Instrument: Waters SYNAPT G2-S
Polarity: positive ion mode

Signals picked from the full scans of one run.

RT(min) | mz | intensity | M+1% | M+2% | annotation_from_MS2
8.81 | 307.124 | 9.1e2 | - | - |
8.84 | 432.173 | 9.3e2 | - | - |
8.84 | 832.226 | 2.7e3 | - | - |
8.84 | 834.214 | 8.9e2 | - | - |
8.85 | 554.284 | 1.2e3 | 37 | - |
8.87 | 1054.279 | 9.5e2 | - | - |
8.87 | 834.226 | 1.8e3 | 45 | - |
8.88 | 906.245 | 2.0e3 | - | - |
8.88 | 319.127 | 1.0e3 | - | - |
8.88 | 324.142 | 9.1e2 | - | - |
8.88 | 554.287 | 9.3e2 | - | - |
8.89 | 326.373 | 9.5e2 | - | - |
8.92 | 908.244 | 1.4e3 | - | - |
8.99 | 173.126 | 9.6e2 | - | - |
8.99 | 324.148 | 9.0e2 | - | - |
9.00 | 111.090 | 1.0e3 | - | - |
9.00 | 759.210 | 2.3e3 | - | - |
9.02 | 980.262 | 1.5e3 | - | - |
9.02 | 478.308 | 1.2e3 | - | - |
9.02 | 761.207 | 1.1e3 | - | - |
9.05 | 758.209 | 2.9e3 | - | - |
9.05 | 461.199 | 1.0e3 | - | - |
9.06 | 760.208 | 1.9e3 | - | - |
9.07 | 833.227 | 2.0e3 | - | - |
9.07 | 907.245 | 1.6e3 | - | - |
9.07 | 348.321 | 1.2e3 | - | - |
9.07 | 983.260 | 9.9e2 | 48 | - |
9.07 | 540.356 | 1.8e3 | - | - |
9.07 | 751.220 | 1.2e3 | 57 | - |
9.08 | 684.192 | 1.8e3 | - | - |
9.09 | 324.143 | 1.1e3 | - | - |
9.10 | 835.224 | 1.1e3 | - | - |
9.12 | 982.250 | 9.3e2 | - | - |
9.18 | 479.208 | 1.4e3 | - | - |
9.22 | 187.141 | 3.2e3 | - | - |
9.22 | 365.100 | 1.5e3 | - | - |
9.23 | 493.319 | 1.2e3 | 47 | - |
9.23 | 324.144 | 9.6e2 | - | - |
9.24 | 319.131 | 9.1e2 | - | - |
9.27 | 761.207 | 9.8e2 | - | - |
9.27 | 982.261 | 1.1e3 | - | - |
9.30 | 324.145 | 9.8e2 | - | - |
9.40 | 540.356 | 1.0e3 | - | - |
9.40 | 834.216 | 9.3e2 | - | - |
9.42 | 214.249 | 9.8e2 | - | - |
9.45 | 359.118 | 1.2e3 | - | - |
9.45 | 487.498 | 9.4e2 | - | - |
9.46 | 149.024 | 8.9e2 | - | - |
9.56 | 432.172 | 9.3e2 | - | - |
9.58 | 686.191 | 9.3e2 | - | - |
9.58 | 835.230 | 1.0e3 | - | - |
9.60 | 625.320 | 1.3e3 | - | - |
9.61 | 982.261 | 1.2e3 | 36 | - |
9.66 | 395.188 | 1.0e3 | - | - |
9.74 | 685.198 | 1.0e3 | - | - |
9.77 | 550.245 | 8.8e2 | - | - |
9.78 | 487.499 | 9.6e2 | - | - |
9.78 | 908.242 | 1.2e3 | - | - |
9.78 | 625.320 | 1.2e3 | - | - |
9.78 | 391.147 | 1.1e3 | - | - |
9.79 | 751.219 | 1.2e3 | 52 | - |
9.79 | 149.024 | 9.4e2 | - | - |
9.79 | 981.268 | 9.0e2 | 42 | - |
9.79 | 906.243 | 1.6e3 | - | - |
9.79 | 417.161 | 1.0e3 | - | - |
9.80 | 212.234 | 1.4e3 | - | - |
9.80 | 258.106 | 9.9e2 | - | - |
9.81 | 610.174 | 9.0e2 | 40 | - |
9.85 | 365.099 | 8.9e2 | - | - |
9.85 | 981.256 | 1.0e3 | - | - |
9.91 | 528.355 | 1.4e3 | - | - |
9.92 | 758.209 | 2.8e3 | - | - |
9.93 | 430.154 | 8.9e2 | - | - |
9.94 | 835.227 | 9.5e2 | - | - |
9.96 | 324.145 | 9.8e2 | - | - |
9.96 | 240.228 | 9.3e2 | - | - |
9.97 | 395.187 | 9.6e2 | - | - |
10.01 | 686.194 | 1.0e3 | - | - |
10.02 | 337.137 | 1.5e3 | - | - |
10.02 | 241.126 | 2.8e3 | 18 | - |
10.03 | 415.147 | 2.1e3 | - | - |
10.03 | 751.220 | 1.1e3 | 25 | - |
10.03 | 686.189 | 9.9e2 | - | - |
10.04 | 603.269 | 9.4e2 | - | - |
10.05 | 759.209 | 1.9e3 | - | - |
10.05 | 513.345 | 1.4e3 | - | - |
10.06 | 625.320 | 9.6e2 | - | - |
10.06 | 514.342 | 9.2e2 | - | - |
10.16 | 751.224 | 1.2e3 | - | - |
10.16 | 302.101 | 1.5e3 | - | - |
10.17 | 414.162 | 1.5e3 | - | - |
10.20 | 466.224 | 9.1e2 | - | - |
10.21 | 408.173 | 2.7e3 | - | - |
10.23 | 417.160 | 1.3e3 | - | - |
10.23 | 199.105 | 1.2e3 | - | - |
10.23 | 390.162 | 1.1e3 | - | - |
10.25 | 488.197 | 1.5e3 | - | - |
10.26 | 685.190 | 1.1e3 | - | - |
10.26 | 102.054 | 1.7e3 | - | - |
10.27 | 162.074 | 1.7e3 | 17 | - |
10.28 | 981.260 | 1.1e3 | - | - |
10.29 | 395.188 | 1.0e3 | - | - |
10.29 | 759.210 | 1.7e3 | 57 | - |
10.30 | 577.243 | 9.2e2 | 27 | - |
10.31 | 980.261 | 1.0e3 | - | - |
10.33 | 833.227 | 1.8e3 | - | - |
10.33 | 346.126 | 1.3e3 | - | - |
10.40 | 696.357 | 1.1e3 | - | - |
10.42 | 550.244 | 8.9e2 | 38 | - |
10.42 | 751.220 | 1.4e3 | - | - |
10.45 | 906.245 | 1.3e3 | - | - |
10.50 | 515.529 | 1.4e3 | 22 | - |
10.50 | 241.125 | 1.2e3 | - | - |
10.54 | 982.257 | 8.9e2 | - | - |
10.55 | 182.079 | 3.3e3 | - | - |
10.56 | 603.270 | 9.2e2 | - | - |
10.57 | 577.247 | 8.9e2 | - | - |
10.58 | 506.209 | 8.9e2 | - | - |
10.59 | 391.147 | 1.0e3 | - | - |
10.62 | 111.090 | 9.5e2 | - | - |
10.67 | 417.161 | 1.1e3 | - | - |
10.72 | 908.245 | 9.7e2 | - | - |
10.72 | 685.193 | 1.1e3 | - | - |
10.74 | 751.220 | 1.2e3 | - | - |
10.82 | 337.137 | 1.5e3 | - | - |
10.91 | 834.225 | 1.2e3 | - | - |
10.91 | 253.114 | 1.9e3 | - | - |
10.92 | 444.173 | 1.0e3 | - | - |
10.93 | 346.306 | 9.3e2 | - | - |
10.97 | 506.209 | 9.3e2 | - | - |
11.01 | 603.270 | 9.6e2 | - | - |
11.01 | 435.173 | 9.3e2 | - | - |
11.01 | 559.234 | 1.3e3 | - | - |
11.01 | 432.175 | 9.7e2 | - | - |
11.02 | 834.231 | 1.1e3 | - | - |
11.07 | 329.101 | 9.1e2 | - | - |
11.13 | 686.191 | 1.0e3 | - | - |
11.14 | 280.113 | 9.0e2 | - | - |
11.17 | 417.165 | 8.8e2 | - | - |
11.18 | 760.210 | 9.7e2 | - | - |
11.18 | 557.221 | 9.1e2 | - | - |
11.19 | 414.165 | 1.2e3 | - | - |
11.19 | 346.126 | 1.2e3 | - | - |
11.19 | 550.245 | 1.0e3 | - | - |
11.20 | 461.198 | 1.4e3 | - | - |
11.22 | 414.162 | 1.7e3 | - | - |
11.25 | 395.189 | 1.3e3 | - | - |
11.26 | 359.119 | 1.1e3 | - | - |
11.26 | 444.172 | 1.0e3 | - | - |
11.26 | 432.172 | 1.2e3 | 25 | - |
11.28 | 907.245 | 9.1e2 | - | - |
11.29 | 630.270 | 1.0e3 | - | - |
11.29 | 532.235 | 1.4e3 | - | - |
11.34 | 603.271 | 9.3e2 | - | - |
11.41 | 324.146 | 9.4e2 | - | - |
11.42 | 149.024 | 1.3e3 | - | - |
11.42 | 751.221 | 1.3e3 | - | - |
11.43 | 466.224 | 1.6e3 | 23 | - |
11.43 | 759.209 | 1.5e3 | - | - |
11.44 | 395.188 | 1.6e3 | 28 | - |
11.46 | 59.060 | 9.4e2 | - | - |
11.47 | 422.188 | 9.4e2 | - | - |
11.54 | 515.529 | 1.0e3 | - | - |
11.54 | 684.191 | 1.5e3 | - | - |
11.57 | 444.171 | 9.4e2 | - | - |
11.58 | 430.154 | 9.3e2 | - | - |
11.59 | 906.243 | 1.0e3 | - | - |
11.63 | 488.198 | 1.2e3 | - | - |
11.64 | 603.270 | 1.2e3 | - | - |
11.66 | 674.306 | 9.7e2 | - | - |
11.68 | 466.222 | 1.0e3 | - | - |
11.69 | 417.162 | 1.2e3 | - | - |
11.69 | 390.164 | 1.0e3 | - | - |
11.69 | 199.105 | 9.7e2 | - | - |
11.70 | 834.225 | 1.0e3 | 53 | 41 |
11.70 | 324.144 | 1.0e3 | - | - |
11.70 | 556.236 | 8.9e2 | - | - |
11.70 | 348.065 | 1.3e3 | - | - |
11.71 | 414.162 | 1.3e3 | - | - |
11.71 | 906.245 | 9.5e2 | - | - |
11.71 | 630.272 | 1.1e3 | - | - |
11.75 | 577.243 | 1.0e3 | - | - |
11.76 | 559.233 | 1.0e3 | - | - |
11.77 | 572.225 | 9.0e2 | - | - |
11.77 | 417.159 | 8.9e2 | - | - |
11.77 | 550.244 | 1.1e3 | 35 | - |
11.79 | 430.154 | 1.0e3 | - | - |
11.79 | 501.190 | 9.0e2 | 47 | - |
11.80 | 446.129 | 1.0e3 | 31 | - |
11.80 | 194.115 | 9.1e2 | - | - |
11.82 | 59.060 | 8.8e2 | - | - |
11.83 | 186.055 | 1.0e3 | - | - |
11.83 | 319.127 | 9.5e2 | - | - |
11.84 | 466.224 | 1.7e3 | - | - |
11.84 | 149.024 | 1.5e3 | - | - |
11.91 | 346.126 | 1.2e3 | - | - |
11.93 | 572.225 | 1.1e3 | - | - |
11.94 | 430.153 | 1.3e3 | - | - |
11.95 | 373.136 | 1.8e3 | - | - |
11.98 | 550.245 | 9.9e2 | - | - |
11.98 | 588.200 | 9.7e2 | 40 | - |
12.01 | 390.163 | 9.4e2 | - | - |
12.02 | 149.024 | 1.3e3 | - | - |
12.03 | 446.128 | 1.2e3 | 42 | - |
12.03 | 501.190 | 1.2e3 | - | - |
12.03 | 685.192 | 9.5e2 | - | - |
12.04 | 337.141 | 1.0e3 | - | - |
12.05 | 359.118 | 8.8e2 | - | - |
12.07 | 430.151 | 1.2e3 | - | - |
12.08 | 759.213 | 1.1e3 | - | - |
12.16 | 832.226 | 1.3e3 | - | - |
12.19 | 346.127 | 1.0e3 | - | - |
12.21 | 832.234 | 1.1e3 | - | - |
12.22 | 630.268 | 9.6e2 | - | - |
12.22 | 674.308 | 9.0e2 | - | - |
12.26 | 506.209 | 9.6e2 | - | - |
12.29 | 550.244 | 1.1e3 | - | - |
12.29 | 194.115 | 1.0e3 | - | - |
12.32 | 459.469 | 1.0e3 | - | - |
12.33 | 324.147 | 1.0e3 | - | - |
12.33 | 390.165 | 9.1e2 | - | - |
12.33 | 390.163 | 9.7e2 | - | - |
12.34 | 348.321 | 1.5e3 | - | - |
12.34 | 684.192 | 1.4e3 | - | - |
12.35 | 414.162 | 1.2e3 | - | - |
12.39 | 506.207 | 9.5e2 | 36 | - |
12.42 | 432.171 | 1.0e3 | - | - |
12.42 | 444.172 | 9.4e2 | - | - |
12.42 | 391.147 | 9.3e2 | - | - |
12.44 | 674.305 | 9.1e2 | - | - |
12.45 | 306.302 | 1.5e3 | - | - |
12.47 | 461.199 | 1.4e3 | - | - |
12.50 | 603.271 | 1.5e3 | 48 | - |
12.53 | 577.248 | 1.0e3 | 33 | - |
12.53 | 488.198 | 1.2e3 | - | - |
12.55 | 630.270 | 9.0e2 | - | - |
12.55 | 346.305 | 9.3e2 | 31 | - |
12.59 | 324.147 | 9.0e2 | - | - |
12.60 | 506.208 | 9.1e2 | - | - |
12.61 | 415.147 | 1.5e3 | - | - |
12.61 | 751.220 | 1.1e3 | - | - |
12.66 | 906.245 | 1.0e3 | - | - |
12.67 | 532.234 | 1.6e3 | - | - |
12.76 | 572.230 | 1.1e3 | - | - |
12.80 | 395.188 | 1.1e3 | - | - |
12.80 | 577.245 | 9.6e2 | - | - |
12.80 | 832.234 | 9.1e2 | - | - |
12.81 | 307.123 | 9.8e2 | - | - |
12.81 | 560.233 | 9.0e2 | - | - |
12.81 | 391.147 | 9.1e2 | - | - |
12.83 | 479.209 | 1.9e3 | - | - |
12.86 | 390.165 | 1.0e3 | - | - |
12.87 | 832.224 | 8.9e2 | - | - |
12.96 | 306.303 | 1.3e3 | - | - |
12.97 | 832.228 | 1.1e3 | - | - |
12.98 | 324.144 | 9.6e2 | - | - |
12.99 | 674.306 | 1.1e3 | 47 | - |
12.99 | 390.163 | 9.9e2 | - | - |
13.00 | 643.262 | 1.1e3 | - | - |
13.05 | 559.234 | 1.2e3 | - | - |
13.05 | 346.127 | 9.9e2 | - | - |
13.12 | 588.199 | 1.0e3 | - | - |
13.13 | 751.218 | 1.1e3 | - | - |
13.13 | 373.138 | 1.3e3 | - | - |
13.20 | 212.234 | 1.6e3 | - | - |
13.20 | 760.205 | 1.0e3 | - | - |
13.22 | 685.191 | 1.1e3 | - | - |
13.22 | 550.248 | 1.0e3 | 40 | - |
13.28 | 486.496 | 1.4e3 | - | - |
13.33 | 430.159 | 8.8e2 | - | - |
13.33 | 346.127 | 1.0e3 | - | - |
13.33 | 751.221 | 9.3e2 | - | - |
13.34 | 186.055 | 9.6e2 | - | - |
13.37 | 395.189 | 1.3e3 | - | - |
13.37 | 550.246 | 9.9e2 | - | - |
13.38 | 428.031 | 9.4e2 | - | - |
13.46 | 603.274 | 1.0e3 | 47 | - |
13.46 | 337.137 | 1.3e3 | - | - |
13.48 | 532.234 | 1.6e3 | - | - |
13.49 | 446.128 | 1.3e3 | - | - |
13.49 | 506.209 | 1.0e3 | - | - |
13.51 | 674.307 | 1.1e3 | - | - |
13.52 | 588.196 | 1.0e3 | - | - |
13.62 | 214.250 | 9.9e2 | - | - |
13.65 | 760.208 | 9.1e2 | - | - |
13.69 | 588.201 | 9.9e2 | - | - |
13.73 | 501.194 | 1.1e3 | - | - |
13.73 | 674.309 | 1.0e3 | 26 | - |
13.75 | 373.133 | 9.0e2 | - | - |
13.78 | 603.270 | 1.3e3 | - | - |
13.79 | 572.226 | 1.6e3 | - | - |
13.82 | 758.215 | 1.0e3 | - | - |
13.85 | 659.235 | 8.8e2 | 40 | - |
13.86 | 501.190 | 1.6e3 | - | - |
13.88 | 479.205 | 1.4e3 | - | - |
13.88 | 432.173 | 8.8e2 | - | - |
13.89 | 260.115 | 9.8e2 | - | - |
13.90 | 789.082 | 1.4e3 | - | - |
13.90 | 1026.209 | 1.3e3 | 45 | - |
13.90 | 797.064 | 1.2e3 | 65 | - |
13.91 | 767.101 | 4.2e4 | 50 | - |
13.91 | 507.994 | 4.9e3 | 10 | - | C10H16N5O13P2S+
13.91 | 786.075 | 3.3e3 | 73 | - |
13.91 | 466.225 | 2.5e3 | 29 | - |
13.91 | 779.574 | 1.9e3 | 59 | - |
13.91 | 780.071 | 1.2e3 | - | - |
13.91 | 1106.173 | 1.0e3 | 32 | - |
13.91 | 778.091 | 5.2e3 | 53 | - |
13.91 | 779.082 | 4.1e3 | 48 | - |
13.91 | 428.030 | 2.9e3 | 17 | - |
13.91 | 513.608 | 2.1e3 | 34 | - |
13.91 | 395.189 | 1.4e3 | 37 | - |
13.91 | 790.063 | 1.3e3 | 69 | - |
13.91 | 798.056 | 9.1e2 | - | - |
13.92 | 769.097 | 1.3e3 | - | - |
13.92 | 493.225 | 1.1e3 | 27 | - |
13.92 | 564.263 | 9.7e2 | - | - |
13.92 | 346.127 | 9.3e2 | - | - |
13.92 | 537.261 | 1.2e3 | - | - |
13.98 | 643.263 | 1.3e3 | - | - |
13.98 | 714.298 | 1.2e3 | - | - |
13.98 | 446.128 | 1.1e3 | - | - |
13.98 | 630.267 | 1.0e3 | - | - |
14.00 | 517.164 | 1.2e3 | - | - |
14.00 | 415.146 | 1.2e3 | 28 | - |
14.05 | 194.115 | 9.5e2 | - | - |
14.07 | 572.226 | 1.6e3 | - | - |
14.08 | 430.155 | 1.1e3 | - | - |
14.08 | 488.198 | 1.1e3 | - | - |
14.10 | 446.129 | 1.2e3 | - | - |
14.14 | 778.088 | 2.4e3 | - | - |
14.15 | 767.101 | 1.7e4 | - | - |
14.15 | 674.307 | 1.1e3 | - | - |
14.15 | 786.076 | 1.7e3 | 49 | - |
14.15 | 395.189 | 1.4e3 | - | - |
14.15 | 428.030 | 1.6e3 | - | - |
14.15 | 778.589 | 1.3e3 | - | - |
14.16 | 767.602 | 9.8e3 | 49 | - |
14.16 | 779.077 | 1.7e3 | 47 | - |
14.16 | 507.994 | 2.4e3 | - | - |
14.17 | 778.599 | 1.3e3 | - | - |
14.23 | 775.099 | 5.2e3 | 53 | - |
14.23 | 785.339 | 8.9e2 | - | - |
14.23 | 786.089 | 1.1e3 | - | - |
14.24 | 751.221 | 8.9e2 | 48 | - |
14.24 | 775.609 | 1.2e3 | - | - |
14.25 | 768.613 | 9.2e2 | - | - |
14.31 | 488.197 | 1.2e3 | 24 | - |
14.31 | 501.191 | 1.2e3 | - | - |
14.34 | 346.126 | 8.8e2 | - | - |
14.35 | 415.147 | 1.4e3 | - | - |
14.38 | 630.268 | 9.1e2 | - | - |
14.38 | 778.095 | 1.0e3 | - | - |
14.39 | 714.298 | 1.0e3 | - | - |
14.41 | 390.163 | 9.5e2 | - | - |
14.41 | 432.173 | 1.0e3 | - | - |
14.42 | 758.209 | 1.2e3 | - | - |
14.43 | 775.098 | 1.4e3 | 76 | - |
14.43 | 588.201 | 1.2e3 | - | - |
14.50 | 785.333 | 9.1e2 | - | - |
14.50 | 751.224 | 1.0e3 | - | - |
14.51 | 546.908 | 1.0e3 | - | - |
14.51 | 603.270 | 1.2e3 | - | - |
14.51 | 149.025 | 1.1e3 | - | - |
14.52 | 542.914 | 1.1e3 | 52 | - |
14.52 | 529.881 | 1.0e3 | - | - |
14.52 | 770.374 | 9.6e2 | - | - |
14.53 | 685.193 | 1.2e3 | - | - |
14.54 | 532.235 | 1.8e3 | - | - |
14.58 | 559.235 | 9.9e2 | - | - |
14.59 | 488.197 | 1.0e3 | - | - |
14.65 | 486.499 | 1.0e3 | - | - |
14.65 | 745.341 | 9.1e2 | - | - |
14.66 | 550.245 | 1.0e3 | - | - |
14.69 | 346.127 | 9.3e2 | - | - |
14.71 | 373.139 | 1.1e3 | - | - |
14.84 | 643.268 | 1.0e3 | - | - |
14.84 | 182.188 | 1.2e3 | - | - |
14.85 | 501.190 | 1.0e3 | - | - |
14.86 | 488.198 | 1.1e3 | 34 | - |
14.90 | 461.196 | 9.4e2 | - | - |
14.92 | 572.226 | 9.9e2 | - | - |
14.93 | 674.308 | 9.3e2 | 48 | - |
15.05 | 686.194 | 1.7e3 | - | - |
15.09 | 906.239 | 1.0e3 | - | - |
15.09 | 304.295 | 5.4e4 | - | - |
15.11 | 348.321 | 1.2e3 | - | - |
15.15 | 762.205 | 9.0e2 | - | - |
15.17 | 610.179 | 1.4e3 | - | - |
15.19 | 182.188 | 1.5e3 | - | - |
15.21 | 546.907 | 8.9e2 | - | - |
15.28 | 760.208 | 6.9e3 | - | - |
15.30 | 761.208 | 3.1e3 | - | - |
15.33 | 910.238 | 1.2e3 | - | - |
15.37 | 487.500 | 1.8e3 | - | - |
15.37 | 284.329 | 1.1e3 | - | - |
15.37 | 516.533 | 9.9e2 | - | - |
15.42 | 832.227 | 1.7e4 | 72 | - |
15.43 | 514.526 | 1.1e4 | 40 | - |
15.45 | 834.226 | 1.1e4 | 51 | 25 |
